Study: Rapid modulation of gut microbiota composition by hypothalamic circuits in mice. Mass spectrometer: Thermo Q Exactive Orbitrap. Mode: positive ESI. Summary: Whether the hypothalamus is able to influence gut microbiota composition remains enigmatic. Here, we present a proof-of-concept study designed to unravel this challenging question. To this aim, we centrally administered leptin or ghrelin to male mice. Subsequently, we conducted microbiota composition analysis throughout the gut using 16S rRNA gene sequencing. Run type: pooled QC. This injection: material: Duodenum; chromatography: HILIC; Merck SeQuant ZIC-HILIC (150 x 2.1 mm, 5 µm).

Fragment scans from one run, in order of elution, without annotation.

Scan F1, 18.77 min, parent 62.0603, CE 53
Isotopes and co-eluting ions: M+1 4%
62.0604|1.00;
57.9865|0.05;
54.9542|0.05

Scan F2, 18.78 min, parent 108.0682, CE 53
78.4630|0.48;
67.3581|0.44;
65.7856|0.41;
64.5320|0.46;
62.9997|1.00;
60.0872|0.44

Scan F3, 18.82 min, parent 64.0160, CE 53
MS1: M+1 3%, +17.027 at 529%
64.0187|1.00;
56.0570|0.80;
54.2891|0.81

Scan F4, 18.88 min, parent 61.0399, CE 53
61.0399|1.00;
54.7288|0.12;
54.4574|0.12;
52.5343|0.11;
52.0216|0.11;
51.1946|0.11

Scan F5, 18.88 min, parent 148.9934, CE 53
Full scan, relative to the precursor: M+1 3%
115.3795|0.65;
107.9671|0.60;
95.0887|0.54;
93.8495|0.76;
92.0026|1.00;
77.5552|0.69;
75.1193|0.52;
60.3018|0.59

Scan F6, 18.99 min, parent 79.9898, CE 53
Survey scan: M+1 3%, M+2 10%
71.6298|1.00;
55.5405|0.74;
53.8169|0.72;
51.8791|0.70

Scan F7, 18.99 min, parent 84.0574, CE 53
70.1026|0.32;
69.0576|0.36;
56.0498|1.00;
55.8972|0.40

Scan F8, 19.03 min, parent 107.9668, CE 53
73.0622|0.32;
72.0809|0.42;
62.9999|1.00

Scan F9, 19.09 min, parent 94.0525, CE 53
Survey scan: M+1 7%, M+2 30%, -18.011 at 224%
92.0014|1.00;
91.4057|0.55;
69.6829|0.55;
63.8494|0.48;
59.9400|0.48

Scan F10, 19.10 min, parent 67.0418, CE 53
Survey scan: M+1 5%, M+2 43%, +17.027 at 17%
61.1976|1.00;
50.3084|0.97

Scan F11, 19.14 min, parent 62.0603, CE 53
62.0604|1.00

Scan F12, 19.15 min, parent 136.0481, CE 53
119.0357|1.00;
92.0243|0.26;
91.0544|0.13;
67.0293|0.28

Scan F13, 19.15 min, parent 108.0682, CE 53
92.0030|0.58;
62.9998|1.00;
53.0647|0.41

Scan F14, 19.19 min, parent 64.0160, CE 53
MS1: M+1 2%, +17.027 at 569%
64.0184|1.00;
52.2367|0.46

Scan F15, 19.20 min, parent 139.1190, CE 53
139.1227|0.30;
121.0396|0.51;
93.0450|0.30;
92.1103|1.00;
67.9308|0.27

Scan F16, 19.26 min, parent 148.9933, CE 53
92.0016|1.00;
89.6042|0.63;
72.4740|0.62;
70.4016|0.62;
51.6826|0.65

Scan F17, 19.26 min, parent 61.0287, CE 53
61.0286|1.00;
59.2652|0.29;
56.0240|0.21

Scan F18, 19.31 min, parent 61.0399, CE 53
61.0400|1.00;
58.3824|0.14

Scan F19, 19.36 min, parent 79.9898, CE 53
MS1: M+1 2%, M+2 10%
76.8680|1.00;
74.9674|0.94;
70.4506|0.87;
51.5182|0.80

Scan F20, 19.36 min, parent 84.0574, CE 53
59.9620|0.21;
56.0522|0.21;
56.0498|1.00

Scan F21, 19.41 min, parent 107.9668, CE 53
92.0011|0.39;
62.9999|1.00;
51.8089|0.32

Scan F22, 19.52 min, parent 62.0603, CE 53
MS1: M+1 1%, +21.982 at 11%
62.0603|1.00

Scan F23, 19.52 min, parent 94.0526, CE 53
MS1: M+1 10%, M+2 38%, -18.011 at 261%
92.0035|1.00;
87.6452|0.42;
86.2557|0.41;
77.2099|0.45;
75.6744|0.45;
69.7706|0.49;
65.1989|0.37;
63.9373|0.49;
53.3902|0.37

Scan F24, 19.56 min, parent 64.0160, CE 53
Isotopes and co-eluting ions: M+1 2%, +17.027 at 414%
64.0182|1.00;
61.0790|0.59;
52.5557|0.54

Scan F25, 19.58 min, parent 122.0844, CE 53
122.0844|0.22;
105.0699|0.49;
103.0547|0.04;
95.0490|0.04;
80.9480|0.03;
79.0544|0.05;
75.0757|1.00;
73.0020|0.03;
70.9081|0.03

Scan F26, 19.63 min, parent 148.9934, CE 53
131.4226|1.00;
127.3763|0.93;
122.2043|0.88;
82.4266|0.92;
65.4016|0.93

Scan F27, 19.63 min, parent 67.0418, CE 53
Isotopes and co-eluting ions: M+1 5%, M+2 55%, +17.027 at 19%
67.0293|1.00;
66.0341|0.53

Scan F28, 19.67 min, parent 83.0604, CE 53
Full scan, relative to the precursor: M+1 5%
83.0605|1.00;
63.1225|0.22

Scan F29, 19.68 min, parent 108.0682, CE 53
71.0131|0.30;
71.0089|0.30;
62.9999|1.00;
57.9002|0.29

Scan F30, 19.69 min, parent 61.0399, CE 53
61.0399|1.00;
55.7129|0.11;
50.7166|0.09

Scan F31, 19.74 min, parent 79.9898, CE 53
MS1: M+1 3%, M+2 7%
59.6208|0.96;
57.7638|1.00;
53.0028|0.96

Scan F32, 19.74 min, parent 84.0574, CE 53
78.9563|0.29;
70.9711|0.27;
56.0498|1.00

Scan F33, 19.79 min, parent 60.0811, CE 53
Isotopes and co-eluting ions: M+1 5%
60.0811|1.00;
52.9212|0.01

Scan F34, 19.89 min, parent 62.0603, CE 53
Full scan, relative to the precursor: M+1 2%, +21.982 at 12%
62.0603|1.00;
56.3206|0.10

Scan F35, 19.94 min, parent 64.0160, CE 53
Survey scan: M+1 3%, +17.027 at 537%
64.0184|1.00;
56.6444|0.44;
54.3659|0.46

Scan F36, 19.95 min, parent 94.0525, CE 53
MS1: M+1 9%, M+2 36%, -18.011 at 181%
94.0533|1.00;
90.5023|0.84;
62.8252|0.94;
61.5852|0.76;
61.0188|0.71;
59.9390|0.81

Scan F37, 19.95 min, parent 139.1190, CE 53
121.0401|0.14;
100.9168|0.12;
98.0604|0.17;
92.1104|1.00

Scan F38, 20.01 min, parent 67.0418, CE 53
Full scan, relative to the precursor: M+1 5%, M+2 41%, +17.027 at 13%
63.4798|1.00

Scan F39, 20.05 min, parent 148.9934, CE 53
111.8744|1.00;
102.6911|0.92;
68.1132|0.89;
54.2562|0.82

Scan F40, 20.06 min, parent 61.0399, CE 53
61.0399|1.00;
57.0817|0.10;
54.4530|0.11;
53.4888|0.10

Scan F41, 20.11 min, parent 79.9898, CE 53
80.0493|1.00

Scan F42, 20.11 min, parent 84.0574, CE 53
75.7596|0.41;
66.7984|0.44;
56.0500|1.00

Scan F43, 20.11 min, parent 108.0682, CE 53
86.6968|0.31;
75.4833|0.31;
66.5030|0.32;
62.9998|1.00;
58.3147|0.31

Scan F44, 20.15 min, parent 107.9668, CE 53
92.0020|0.48;
63.0860|0.36;
62.9998|1.00

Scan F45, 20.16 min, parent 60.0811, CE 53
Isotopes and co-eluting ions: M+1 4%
60.0811|1.00;
60.0559|0.02;
60.0448|0.06

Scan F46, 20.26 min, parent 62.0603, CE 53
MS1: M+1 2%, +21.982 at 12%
62.0603|1.00;
59.7729|0.08;
58.0942|0.09

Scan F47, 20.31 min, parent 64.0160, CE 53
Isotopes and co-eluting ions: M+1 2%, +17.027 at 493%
62.0571|1.00;
58.2293|0.96;
54.1763|0.94;
53.2120|0.78

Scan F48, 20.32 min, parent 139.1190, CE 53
137.1796|0.26;
92.1104|1.00;
86.3889|0.21

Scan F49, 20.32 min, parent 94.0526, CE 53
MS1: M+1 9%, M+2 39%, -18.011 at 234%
92.0031|1.00;
75.5130|0.78;
73.3308|0.88;
65.9474|0.78;
55.8465|0.78;
55.2109|0.89;
50.5055|0.72

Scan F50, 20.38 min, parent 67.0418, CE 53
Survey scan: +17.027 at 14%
56.5613|1.00

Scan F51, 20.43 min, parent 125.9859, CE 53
123.0986|0.95;
92.0014|1.00;
88.9903|0.91
